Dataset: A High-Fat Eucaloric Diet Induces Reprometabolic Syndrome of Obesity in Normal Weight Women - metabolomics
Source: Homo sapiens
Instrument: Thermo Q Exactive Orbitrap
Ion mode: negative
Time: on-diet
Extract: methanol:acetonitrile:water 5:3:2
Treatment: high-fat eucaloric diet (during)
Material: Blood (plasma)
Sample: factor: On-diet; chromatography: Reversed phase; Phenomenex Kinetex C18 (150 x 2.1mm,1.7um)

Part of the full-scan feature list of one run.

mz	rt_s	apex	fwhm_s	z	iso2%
185.154	139	9.6e5	4	1	-
106.040	140	3.0e7	4	-	-
83.024	140	7.1e6	3	-	-
223.170	140	6.0e5	2	1	-
205.159	141	1.2e6	2	1	-
83.024	142	8.1e6	11	-	-
211.170	143	4.8e5	2	-	-
106.040	144	4.4e7	3	1	-
122.035	144	1.1e6	15	-	-
134.071	144	1.0e6	11	-	-
135.066	144	9.1e5	11	-	-
105.044	144	8.8e5	4	-	-
177.077	144	7.4e5	15	-	-
80.024	144	5.7e5	3	-	-
199.170	145	5.2e6	2	1	-
469.285	145	5.8e5	25	-	-
408.268	145	4.4e5	23	-	-
297.244	145	4.2e5	5	1	-
467.287	146	1.1e7	22	1	-
453.271	146	7.2e6	24	1	6
407.265	146	1.8e6	25	-	-
443.242	146	9.4e5	19	1	-
239.105	147	4.5e5	8	-	-
90.008	147	4.5e5	2	-	-
201.089	147	4.1e5	14	-	-
239.060	148	1.3e6	2	-	-
225.186	148	1.0e6	3	1	-
470.261	148	9.9e5	21	1	7
165.040	148	4.1e5	2	-	-
301.217	149	4.2e5	2	1	-
695.312	151	3.2e6	2	1	10
681.297	151	2.0e6	2	1	9
213.186	151	7.6e5	2	1	-
277.217	152	5.0e6	2	1	2
445.239	152	3.9e5	16	-	-
327.233	152	5.0e6	2	1	3
145.051	153	3.7e6	6	-	-
519.391	155	1.7e6	29	-	-
303.233	157	4.5e6	2	1	3
227.201	158	7.7e6	2	1	-
329.249	159	6.2e5	2	1	-
375.294	160	2.3e7	38	1	3
253.217	160	8.3e6	2	1	2
134.893	160	9.4e5	15	-	-
520.393	160	6.2e5	52	-	-
583.513	160	4.0e5	2	1	-
279.233	163	6.8e7	2	1	2
83.024	163	7.4e6	5	-	-
609.529	163	2.4e6	2	1	10
325.239	163	1.4e6	2	1	-
347.221	163	8.0e5	2	1	-
375.221	163	5.7e5	2	1	-
329.249	163	5.5e5	2	1	-
559.474	163	4.9e5	1	-	-
687.506	163	3.9e5	2	1	-
445.333	164	5.3e5	3	1	-
100.998	164	3.9e5	4	-	-
305.249	167	7.1e5	2	1	-
241.217	167	2.2e6	2	1	-
116.927	169	2.3e7	4	-	-
267.233	169	7.0e5	2	1	-
83.024	171	7.2e6	1	-	-
121.028	171	8.3e5	18	-	-
377.300	171	5.8e5	37	-	-
331.265	172	4.8e5	2	1	-
537.416	173	4.9e5	3	1	-
118.926	175	1.4e6	8	-	-
539.432	175	5.3e5	2	1	-
389.310	175	3.3e7	52	1	3
83.024	175	1.0e7	3	-	-
533.407	175	1.4e6	23	1	8
467.374	175	6.4e5	3	1	-
116.923	175	3.6e5	6	-	-
365.265	175	6.5e5	13	-	-
533.352	175	3.9e5	31	-	-
83.024	176	1.1e7	3	-	-
106.040	178	6.7e7	2	-	-
133.051	178	4.7e6	9	-	-
132.055	178	4.7e6	56	1	-
159.067	178	2.6e6	55	-	-
124.050	178	2.6e6	74	-	-
171.067	178	2.6e6	50	1	-
163.062	178	1.9e6	56	-	-
198.078	178	1.5e6	4	-	-
144.056	178	1.3e6	55	1	-
161.082	178	1.2e6	12	1	-
150.066	178	1.2e6	52	1	-
146.071	178	1.1e6	17	1	-
135.066	178	1.0e6	3	-	-
212.094	178	8.0e5	3	-	-
188.093	178	7.7e5	4	-	-
177.077	178	7.2e5	52	-	-
189.077	178	6.2e5	54	-	-
183.067	178	5.8e5	4	-	-
121.039	178	5.2e5	55	-	-
156.056	178	4.9e5	4	-	-
119.060	178	4.2e5	50	-	-
204.089	178	3.8e5	41	-	-
109.039	178	3.2e6	67	-	-
91.029	178	2.5e6	6	1	-
136.050	178	1.6e6	56	-	-
148.051	178	1.3e6	57	-	-
173.082	178	1.3e6	4	1	-
200.094	178	1.2e6	8	1	-
90.008	178	1.1e6	2	-	-
123.055	178	1.1e6	94	-	-
138.066	178	1.0e6	57	-	-
105.044	178	8.9e5	2	1	-
95.024	178	7.8e5	6	-	-
205.073	178	7.7e5	55	-	-
185.083	178	6.5e5	10	-	-
96.055	178	6.4e5	9	-	-
108.055	178	6.3e5	3	-	-
162.077	178	6.0e5	3	-	-
80.024	178	5.9e5	2	-	-
162.066	178	5.9e5	19	-	-
165.077	178	5.0e5	38	-	-
142.040	178	4.9e5	8	-	-
216.089	178	4.6e5	4	-	-
158.071	178	4.5e5	17	-	-
119.035	178	4.1e5	3	-	-
164.046	178	3.7e5	57	-	-
243.100	178	3.6e5	2	-	-
100.998	179	1.4e6	2	-	-
297.153	179	4.0e5	12	-	-
255.233	179	1.2e8	2	1	1
585.529	179	7.1e6	2	1	10
301.239	179	3.4e6	2	1	-
790.540	179	3.0e6	17	1	13
766.540	179	2.0e6	17	1	14
351.221	179	2.0e6	2	1	-
511.473	179	1.7e6	2	1	-
774.545	179	1.4e6	20	1	-
311.169	179	1.1e6	29	1	-
325.185	179	9.2e5	31	1	-
726.545	179	9.0e5	17	1	15
323.221	179	4.2e5	3	-	-
885.550	179	4.2e5	14	-	-
417.341	179	3.9e5	9	1	-
121.028	180	6.3e5	3	-	-
537.489	180	5.7e5	3	1	-
611.544	181	4.2e6	3	1	13
327.254	181	3.0e6	3	1	-
281.249	181	1.0e8	3	1	2
563.505	181	1.7e6	2	1	-
377.237	181	1.4e6	3	1	-
349.236	181	3.6e5	3	-	-
106.040	182	6.4e7	6	-	-
110.035	182	1.5e6	47	1	-
82.028	182	8.5e5	47	-	-
68.013	182	7.7e5	67	-	-
83.024	182	1.4e7	4	1	-
190.073	182	4.7e5	56	-	-
121.028	183	6.1e5	2	-	-
307.265	184	9.0e5	2	1	-
121.028	185	5.3e5	1	-	-
339.200	185	4.9e5	31	-	-
121.028	187	5.6e5	2	-	-
106.036	187	4.7e5	1	-	-
119.035	187	4.3e5	5	-	-
121.028	189	6.1e5	15	-	-
83.024	189	1.2e7	4	-	-
133.051	189	4.9e6	47	1	-
120.055	189	3.1e6	55	-	-
186.078	189	2.9e6	45	1	-
147.067	189	2.8e6	54	1	-
121.051	189	2.8e6	52	-	-
174.078	189	8.5e5	40	1	-
175.062	189	8.3e5	55	-	-
237.089	189	7.4e5	40	-	-
160.062	189	7.3e5	40	-	-
227.105	189	6.8e5	10	1	-
239.105	189	6.4e5	4	-	-
201.089	189	6.1e5	41	-	-
202.073	189	6.0e5	39	-	-
223.073	189	5.1e5	7	-	-
266.116	189	4.8e5	7	-	-
187.062	189	4.6e5	55	-	-
119.035	189	4.6e5	2	-	-
226.084	189	4.2e5	34	-	-
214.073	189	4.0e5	40	-	-
210.078	190	8.2e5	7	-	-
264.100	190	4.6e5	6	-	-
279.111	190	3.8e5	2	-	-
83.024	193	1.3e7	5	-	-
269.249	193	1.6e6	2	1	-
106.036	193	5.0e5	9	-	-
115.014	195	1.1e6	4	-	-
82.040	195	7.8e5	67	-	-
83.024	198	1.2e7	2	-	-
106.043	198	6.3e5	15	-	-
583.257	200	5.6e5	2	1	-
100.998	202	2.1e6	10	-	-
106.036	202	5.0e5	6	-	-
106.043	203	6.2e5	26	-	-
83.024	203	1.3e7	2	-	-
107.035	203	1.2e7	18	1	-
130.040	203	4.4e6	30	-	-
146.054	203	6.8e5	37	-	-
83.024	204	1.2e7	4	-	-
148.062	204	7.8e5	40	-	-
83.024	206	1.2e7	2	-	-
283.264	209	2.7e7	3	1	2
329.270	209	1.1e6	3	1	-
613.560	209	5.1e5	3	1	-
567.536	209	3.7e5	2	-	-
309.280	210	5.3e5	3	1	-
145.051	213	8.5e6	40	-	-
130.040	213	4.5e6	16	-	-
157.051	213	3.4e6	40	1	-
118.040	213	3.1e6	55	1	-
172.062	213	2.8e6	37	-	-
213.089	213	1.5e6	40	1	5
225.089	213	1.4e6	40	-	-
184.062	213	1.1e6	37	-	-
252.100	213	9.0e5	32	-	-
211.073	213	7.7e5	30	-	-
199.073	213	7.6e5	37	-	-
196.062	213	6.4e5	38	-	-
187.073	213	6.1e5	40	-	-
188.057	213	5.8e5	38	-	-
160.051	213	3.8e5	53	-	-
83.024	214	1.3e7	5	-	-
92.024	214	4.4e6	46	-	-
134.035	214	2.2e6	41	1	-
107.024	214	1.1e6	46	-	-
149.046	214	9.5e5	53	-	-
134.059	214	7.8e5	38	-	-
238.085	214	4.6e5	26	-	-
191.057	214	4.3e5	42	-	-
65.997	216	5.1e5	35	-	-
83.024	217	9.1e6	2	-	-
90.008	217	2.5e6	17	1	-
89.013	217	5.2e5	35	-	-
102.008	217	4.3e5	5	-	-
108.019	220	2.3e6	11	1	-
99.019	220	2.2e6	28	1	-
93.008	220	1.8e6	10	-	-
104.024	220	1.2e6	34	-	-
97.003	220	8.8e5	6	-	-
94.003	220	7.4e5	11	-	-
111.019	220	5.5e5	37	-	-
109.003	220	5.0e5	6	-	-
80.000	220	4.1e5	5	-	-
98.023	220	4.0e5	11	-	-
106.040	220	9.1e7	23	1	-
83.024	220	1.2e7	10	-	-
107.035	220	1.1e7	1	-	-
65.013	221	1.4e6	46	-	-
69.008	221	9.9e5	35	-	-
131.035	221	6.6e6	33	1	5
120.019	221	1.6e6	12	-	-
118.003	221	8.9e5	9	-	-
138.030	221	5.0e5	21	-	-
150.030	221	4.9e5	36	-	-
136.014	221	4.2e5	12	-	-
123.019	221	3.8e5	29	-	-
122.035	221	2.9e6	34	1	-
147.030	221	2.3e6	9	1	-
116.024	221	2.1e6	29	-	-
117.019	221	1.4e6	17	1	-
158.046	221	1.3e6	34	1	-
143.035	221	1.0e6	18	1	13
141.019	221	9.6e5	2	-	-
161.046	221	9.5e5	32	-	-
159.030	221	8.8e5	12	-	-
146.035	221	8.8e5	36	-	-
155.035	221	8.5e5	26	-	-
170.046	221	8.5e5	12	-	-
135.030	221	8.3e5	29	-	-
146.046	221	7.5e5	26	-	-
173.046	221	7.1e5	18	-	-
132.019	221	6.7e5	15	-	-
145.014	221	6.5e5	3	-	-
119.035	221	6.4e5	34	-	-
182.046	221	5.9e5	18	-	-
169.051	221	5.7e5	40	-	-
133.014	221	5.2e5	3	-	-
119.024	221	5.1e5	19	-	-
186.041	221	5.1e5	9	-	-
156.031	221	5.1e5	3	-	-
144.019	221	4.9e5	2	-	-
197.057	221	4.1e5	18	-	-
200.057	221	4.0e5	29	-	-
171.030	221	3.6e5	3	-	-
174.041	222	6.6e5	12	-	-
123.030	222	6.1e5	12	-	-
163.025	222	6.0e5	3	-	-
66.008	222	7.7e5	33	-	-
124.014	223	1.7e6	7	-	-
106.036	223	4.7e5	6	-	-
159.938	223	3.8e5	12	-	-
116.927	224	6.9e7	11	1	3
114.933	224	3.4e6	10	-	-
158.938	224	3.1e6	13	1	-
99.924	224	5.7e5	8	-	-
117.927	224	8.0e6	10	1	-
790.540	225	2.5e6	3	1	15
766.540	225	1.8e6	3	1	12
774.545	225	1.3e6	3	1	-
726.545	225	7.5e5	4	1	9
120.055	226	1.8e6	1	-	-
118.040	226	1.7e6	1	-	-
864.577	226	1.7e6	6	1	18
519.391	226	1.0e6	3	1	8
850.561	227	3.2e6	3	1	15
876.577	227	5.3e5	3	1	17
802.561	227	4.6e5	3	1	24
112.984	228	4.9e6	2	1	-
128.034	228	2.6e6	1	-	-
100.932	228	2.0e6	4	-	-
144.922	228	1.2e6	4	-	-
115.919	228	6.4e5	4	-	-
87.007	228	6.3e5	3	-	-
184.915	228	4.5e5	3	-	-
524.279	228	3.9e5	3	1	-
91.002	228	3.6e5	2	-	-
343.995	228	1.8e6	2	1	-
566.347	228	9.2e5	4	1	-
568.363	228	8.3e5	6	1	6
88.003	229	8.8e5	2	-	-
127.000	229	2.4e6	7	1	-
121.028	229	1.3e6	8	-	-
834.530	229	7.7e5	5	1	16
580.363	229	7.3e5	3	1	-
141.016	229	3.5e6	6	1	-
602.347	229	8.3e5	3	1	7
582.378	229	7.7e5	5	1	7
588.331	229	7.7e5	4	1	-
119.034	229	5.0e5	10	-	-
158.938	230	2.4e6	5	1	-
194.905	230	2.6e6	22	-	-
235.974	230	9.5e5	12	-	-
173.104	230	5.1e5	6	-	-
195.905	230	4.4e5	21	1	-
145.097	230	4.3e5	8	1	-
135.970	230	6.1e5	20	-	-
500.279	231	7.1e5	5	-	-
155.001	231	1.8e6	4	-	-
118.926	232	1.2e6	2	-	-
116.927	232	4.2e7	7	-	-
117.927	232	4.7e6	7	-	-
554.347	232	1.1e6	7	-	-
389.310	232	6.9e5	5	1	-
239.078	232	3.9e5	14	-	-
83.024	233	3.5e6	3	-	-
234.976	233	1.2e6	15	-	-
540.331	233	1.0e6	7	1	6
220.960	233	5.2e5	18	-	-
236.971	233	4.4e5	15	-	-
257.925	233	4.1e5	19	-	-
221.958	233	4.2e5	15	-	-
177.967	233	3.9e5	15	-	-
196.901	235	1.0e6	3	1	21
116.927	237	2.6e7	4	-	-
117.927	237	3.0e6	14	-	-
107.035	239	6.5e5	20	-	-
89.023	239	1.4e6	10	-	-
116.927	242	2.5e7	13	-	-
134.893	242	2.2e6	13	-	-
136.890	242	7.2e5	13	-	-
83.024	242	4.9e6	8	-	-
96.959	242	1.7e6	17	-	-
216.853	242	1.6e6	8	-	-
91.029	242	1.6e6	16	-	-
217.854	242	3.6e5	11	-	-
294.831	245	1.1e6	7	1	-
96.968	246	7.9e5	18	-	-
94.979	246	3.5e6	7	-	-
83.024	249	5.6e6	7	-	-
94.979	249	3.5e6	4	-	-
187.009	249	1.6e6	8	-	-
172.993	249	1.4e6	8	1	-
201.025	249	1.3e6	9	1	14
97.039	249	1.2e6	32	-	-
222.976	249	1.1e6	9	-	-
82.028	249	9.3e5	28	1	-
136.050	249	8.1e5	21	-	-
122.035	249	7.9e5	22	-	-
86.023	249	6.6e5	35	-	-
148.051	249	6.5e5	27	-	-
158.978	249	6.5e5	9	-	-
107.024	249	6.1e5	15	1	-
95.024	249	6.0e5	24	-	-
236.992	249	5.3e5	10	-	-
121.039	249	4.5e5	20	1	-
208.961	251	1.1e6	9	-	-
162.893	251	9.7e5	27	-	-
160.892	251	6.8e5	29	-	-
159.893	251	6.3e5	27	-	-
156.894	251	5.6e5	27	-	-
161.893	251	4.0e5	26	-	-
164.895	251	3.9e5	29	-	-
202.987	255	1.1e6	16	-	-
116.927	256	1.5e7	10	-	-
83.024	256	4.8e6	9	-	-
117.927	256	1.7e6	10	-	-
188.971	256	1.0e6	15	1	-
217.003	256	7.8e5	16	-	-
174.955	256	6.1e5	38	-	-
83.024	262	3.9e6	3	-	-
94.979	264	3.1e6	15	-	-
116.927	272	6.3e6	8	-	-
94.979	273	3.4e6	2	-	-
83.024	273	3.0e6	7	-	-
94.979	276	3.3e6	2	-	-
83.024	280	2.7e6	4	-	-
116.927	282	5.1e6	22	-	-
94.979	282	3.4e6	3	-	-
94.979	291	3.5e6	6	-	-
94.979	292	3.4e6	5	-	-
83.024	292	2.7e6	8	-	-
94.979	299	2.7e6	2	-	-
